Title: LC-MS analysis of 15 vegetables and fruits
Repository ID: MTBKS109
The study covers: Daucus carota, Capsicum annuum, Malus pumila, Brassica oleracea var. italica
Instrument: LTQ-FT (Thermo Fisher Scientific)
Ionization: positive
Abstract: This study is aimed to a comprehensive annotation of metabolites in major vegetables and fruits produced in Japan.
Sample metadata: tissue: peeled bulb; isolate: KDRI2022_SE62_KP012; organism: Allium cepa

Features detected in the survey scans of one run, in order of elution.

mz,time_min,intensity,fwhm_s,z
314.268,65.53,1.5e4,24,-
959.669,65.53,7.7e3,36,-
302.268,65.60,9.2e3,24,-
255.105,65.60,2.6e3,33,-
230.248,65.66,3.6e4,25,-
846.070,65.66,6.4e3,70,-
670.700,65.66,5.6e3,35,-
195.087,65.66,3.5e3,68,-
261.087,65.87,3.9e3,57,-
376.287,65.94,5.3e3,168,-
1120.598,65.94,4.8e3,40,-
383.259,65.94,4.6e3,19,-
751.761,65.99,5.5e3,44,-
145.049,66.05,3.6e3,35,-
373.240,66.11,5.6e3,134,-
343.294,66.19,1.2e4,21,-
392.283,66.19,5.1e3,48,-
325.253,66.19,4.6e3,38,-
271.188,66.19,3.1e3,29,-
390.302,66.19,2.9e3,57,-
712.045,66.27,8.3e3,33,-
627.160,66.27,5.5e3,46,-
314.269,66.35,5.5e4,24,1
296.258,66.35,2.0e4,24,-
671.961,66.35,1.0e4,75,-
1124.109,66.35,6.4e3,38,-
744.347,66.42,4.3e4,18,-
415.055,66.42,1.6e4,37,-
843.094,66.42,1.3e4,66,-
398.047,66.42,5.0e3,81,-
460.113,66.50,1.1e4,58,-
339.235,66.50,4.9e3,46,-
304.084,66.50,4.0e3,29,-
437.037,66.58,1.1e4,75,-
839.153,66.58,6.5e3,24,-
604.166,66.65,1.5e4,41,-
446.098,66.65,1.1e4,52,-
453.010,66.65,7.0e3,70,-
224.011,66.65,4.2e3,115,-
283.263,66.65,3.7e3,66,-
751.775,66.73,5.2e3,51,-
363.295,66.73,4.2e3,134,-
967.416,66.96,1.1e4,90,-
300.289,67.04,4.3e4,20,-
692.550,67.04,2.5e4,20,-
747.085,67.04,2.2e4,73,-
610.561,67.04,1.6e4,20,-
674.478,67.04,1.5e4,119,-
708.531,67.04,1.4e4,17,-
959.670,67.04,1.2e4,62,-
615.792,67.04,1.0e4,258,-
847.064,67.04,7.5e3,137,-
270.097,67.04,6.4e3,94,-
322.273,67.04,4.6e3,17,-
676.553,67.11,4.0e4,20,-
282.279,67.11,2.0e4,20,-
613.786,67.11,1.6e4,53,-
678.567,67.11,1.5e4,20,-
642.337,67.11,1.4e4,21,-
298.273,67.18,3.2e4,16,-
415.055,67.24,1.2e4,37,-
437.036,67.31,1.4e4,36,-
446.097,67.31,1.2e4,41,-
460.113,67.31,1.2e4,45,-
627.149,67.31,5.9e3,103,-
397.045,67.39,4.7e4,41,1
328.167,67.49,6.4e3,25,-
300.289,67.57,1.3e4,25,-
397.236,67.65,4.8e3,37,-
330.300,67.79,1.6e4,17,-
311.221,67.79,4.0e3,45,-
310.273,67.86,8.4e3,12,-
207.159,67.86,4.7e3,215,-
373.239,67.93,6.3e3,328,-
243.177,67.93,3.3e3,58,-
342.254,68.00,5.9e3,135,-
383.258,68.00,4.5e3,66,-
145.049,68.00,2.8e3,44,-
258.279,68.07,2.7e4,19,-
627.159,68.07,5.4e3,49,-
236.091,68.07,4.0e3,75,-
395.221,68.15,5.0e3,75,-
390.266,68.15,4.5e3,65,-
378.247,68.24,3.6e3,37,-
300.289,68.31,4.9e4,19,-
328.285,68.31,3.8e4,20,1
839.153,68.31,6.2e3,61,-
319.303,68.40,8.6e3,23,-
271.188,68.40,4.5e3,58,-
640.318,68.48,2.0e4,26,-
261.087,68.48,5.1e3,174,-
219.075,68.48,4.4e3,100,-
323.240,68.48,3.0e3,31,-
730.332,68.56,5.3e4,31,1
676.552,68.56,1.3e4,30,-
675.539,68.56,1.1e4,16,-
381.243,68.56,8.2e3,96,-
688.519,68.61,1.1e4,30,-
280.263,68.61,8.2e3,15,-
376.287,68.61,7.2e3,96,-
392.281,68.61,4.8e3,91,-
339.236,68.61,4.8e3,25,-
287.220,68.61,3.9e3,80,-
371.223,68.67,4.3e3,25,-
583.254,68.74,3.7e4,21,-
267.995,68.74,1.4e4,25,-
285.010,68.74,9.1e3,89,-
460.114,68.74,8.4e3,50,-
226.968,68.82,8.9e3,17,-
361.276,68.90,4.1e3,34,-
673.219,68.97,3.9e4,34,-
614.739,68.97,3.5e4,99,-
750.203,68.97,2.9e4,74,-
843.093,68.97,2.8e4,29,-
612.644,68.97,2.7e4,247,-
964.821,68.97,2.4e4,25,-
748.645,68.97,2.3e4,54,-
962.238,68.97,2.0e4,24,-
959.682,68.97,1.7e4,24,-
613.688,68.97,1.5e4,64,-
615.790,68.97,1.1e4,143,-
246.134,68.97,8.0e3,521,-
326.305,69.05,4.6e4,17,1
702.571,69.05,4.4e4,17,1
716.549,69.05,3.2e4,20,1
308.294,69.05,2.6e4,17,-
332.316,69.05,2.6e4,17,-
718.569,69.05,2.4e4,17,-
734.555,69.05,1.8e4,17,-
704.589,69.05,1.8e4,16,-
345.282,69.05,1.0e4,283,-
328.285,69.13,5.2e4,20,1
747.086,69.13,1.9e4,185,-
373.242,69.13,6.7e3,42,-
847.067,69.13,6.5e3,83,-
337.220,69.13,6.2e3,103,-
342.300,69.31,1.2e4,21,-
300.289,69.39,1.0e4,16,-
587.038,69.46,7.1e3,37,-
432.081,69.53,9.9e3,38,-
243.177,69.53,3.5e3,29,-
325.113,69.53,3.3e3,43,-
739.425,69.59,2.0e4,33,1
460.113,69.59,9.5e3,56,-
437.037,69.59,6.9e3,38,-
236.091,69.59,3.2e3,63,-
339.235,69.59,3.0e3,25,-
446.097,69.65,1.0e4,51,-
1124.107,69.65,7.1e3,48,-
397.219,69.65,5.8e3,82,-
399.040,69.65,5.3e3,85,-
453.012,69.72,5.4e3,28,-
363.293,69.72,5.1e3,67,-
390.266,69.72,3.6e3,44,-
287.221,69.80,4.7e3,184,-
295.227,69.80,3.5e3,35,-
356.083,69.87,8.9e3,53,-
347.023,69.95,1.6e4,29,-
370.100,69.95,1.1e4,29,-
839.158,69.95,5.2e3,38,-
297.242,69.95,3.3e3,61,-
327.211,69.95,2.4e3,35,-
362.999,70.03,8.1e3,30,-
381.080,70.03,6.5e3,132,-
512.268,70.11,4.4e3,44,-
383.262,70.11,4.0e3,39,-
962.233,70.20,9.9e3,35,-
257.193,70.20,2.9e3,40,-
224.011,70.29,4.0e3,71,-
270.095,70.39,4.1e3,53,-
700.554,70.47,1.7e4,28,-
732.542,70.47,7.9e3,18,-
736.528,70.47,6.8e3,29,-
211.169,70.47,5.2e3,28,-
219.082,70.47,2.5e3,30,-
569.487,70.53,4.9e4,23,1
330.300,70.53,1.2e4,23,-
962.249,70.53,1.1e4,34,-
967.413,70.53,1.0e4,97,-
714.529,70.53,9.8e3,18,-
613.689,70.53,9.3e3,119,-
342.253,70.53,7.8e3,139,-
788.320,70.53,7.3e3,28,-
306.280,70.53,6.9e3,18,-
847.056,70.53,6.4e3,39,-
670.701,70.53,5.1e3,57,-
229.180,70.60,1.6e4,39,-
250.177,70.60,1.0e4,39,-
666.333,70.68,1.5e4,50,-
311.221,70.68,4.5e3,109,-
751.767,70.77,6.5e3,97,-
381.077,70.77,6.0e3,34,-
325.041,70.86,4.5e4,34,1
429.017,70.86,1.2e4,53,-
370.099,70.86,6.8e3,29,-
339.234,70.86,4.4e3,131,-
364.269,70.86,4.0e3,168,-
302.305,70.95,5.3e4,19,-
257.193,70.95,4.3e3,19,-
382.244,70.95,3.8e3,33,-
